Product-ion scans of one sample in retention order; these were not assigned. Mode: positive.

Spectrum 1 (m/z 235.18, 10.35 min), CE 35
| m/z | rel. int. |
|---|---|
| 86.11 | 100 |

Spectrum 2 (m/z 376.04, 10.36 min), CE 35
| m/z | rel. int. |
|---|---|
| 307.97 | 100 |

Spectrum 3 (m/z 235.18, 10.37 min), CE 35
| m/z | rel. int. |
|---|---|
| 86.11 | 100 |

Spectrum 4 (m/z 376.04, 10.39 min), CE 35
| m/z | rel. int. |
|---|---|
| 307.97 | 100 |

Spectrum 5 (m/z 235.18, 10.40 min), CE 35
| m/z | rel. int. |
|---|---|
| 86.10 | 100 |

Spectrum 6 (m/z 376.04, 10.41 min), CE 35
| m/z | rel. int. |
|---|---|
| 307.93 | 100 |

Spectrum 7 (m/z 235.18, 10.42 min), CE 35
| m/z | rel. int. |
|---|---|
| 86.13 | 100 |

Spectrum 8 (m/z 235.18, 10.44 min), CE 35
| m/z | rel. int. |
|---|---|
| 86.11 | 100 |

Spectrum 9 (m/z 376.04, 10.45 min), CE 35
| m/z | rel. int. |
|---|---|
| 307.97 | 100 |

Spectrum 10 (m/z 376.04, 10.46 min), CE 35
| m/z | rel. int. |
|---|---|
| 308.00 | 100 |

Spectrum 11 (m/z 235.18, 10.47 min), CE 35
| m/z | rel. int. |
|---|---|
| 86.10 | 100 |

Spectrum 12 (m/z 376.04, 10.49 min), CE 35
| m/z | rel. int. |
|---|---|
| 307.98 | 100 |

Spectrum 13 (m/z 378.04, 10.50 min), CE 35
| m/z | rel. int. |
|---|---|
| 309.97 | 100 |

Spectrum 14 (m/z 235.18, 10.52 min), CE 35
| m/z | rel. int. |
|---|---|
| 86.12 | 100 |

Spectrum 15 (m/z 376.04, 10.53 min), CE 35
| m/z | rel. int. |
|---|---|
| 307.98 | 100 |

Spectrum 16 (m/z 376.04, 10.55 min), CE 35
| m/z | rel. int. |
|---|---|
| 307.95 | 100 |

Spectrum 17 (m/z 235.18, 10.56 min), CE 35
| m/z | rel. int. |
|---|---|
| 86.12 | 100 |

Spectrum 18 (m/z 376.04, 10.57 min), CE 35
| m/z | rel. int. |
|---|---|
| 307.96 | 100 |

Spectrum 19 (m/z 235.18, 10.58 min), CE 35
| m/z | rel. int. |
|---|---|
| 86.09 | 100 |

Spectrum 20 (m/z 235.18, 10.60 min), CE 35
| m/z | rel. int. |
|---|---|
| 86.10 | 100 |

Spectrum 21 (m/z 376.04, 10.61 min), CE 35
| m/z | rel. int. |
|---|---|
| 307.96 | 100 |

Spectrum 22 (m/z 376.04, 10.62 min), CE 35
| m/z | rel. int. |
|---|---|
| 307.95 | 100 |

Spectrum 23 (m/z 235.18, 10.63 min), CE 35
| m/z | rel. int. |
|---|---|
| 86.10 | 100 |

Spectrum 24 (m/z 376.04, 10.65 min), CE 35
| m/z | rel. int. |
|---|---|
| 307.97 | 100 |

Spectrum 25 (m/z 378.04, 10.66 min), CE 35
| m/z | rel. int. |
|---|---|
| 309.97 | 100 |

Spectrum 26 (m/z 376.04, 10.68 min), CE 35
| m/z | rel. int. |
|---|---|
| 307.96 | 100 |

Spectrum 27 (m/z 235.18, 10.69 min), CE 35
| m/z | rel. int. |
|---|---|
| 86.12 | 100 |

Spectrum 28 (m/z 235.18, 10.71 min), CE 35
| m/z | rel. int. |
|---|---|
| 86.10 | 100 |

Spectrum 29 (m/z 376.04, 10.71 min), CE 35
| m/z | rel. int. |
|---|---|
| 307.96 | 100 |

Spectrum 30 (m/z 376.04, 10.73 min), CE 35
| m/z | rel. int. |
|---|---|
| 307.99 | 100 |

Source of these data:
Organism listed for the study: Eucommia ulmoides
MS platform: LTQ-FT (Thermo Fisher Scientific)
Sample: tissue: leaf; isolate: KDRI2022_SE33_EU0001; organism: Eucommia ulmoides
Dataset: Eucommia ulmoides leaf metabolite analysis
Repository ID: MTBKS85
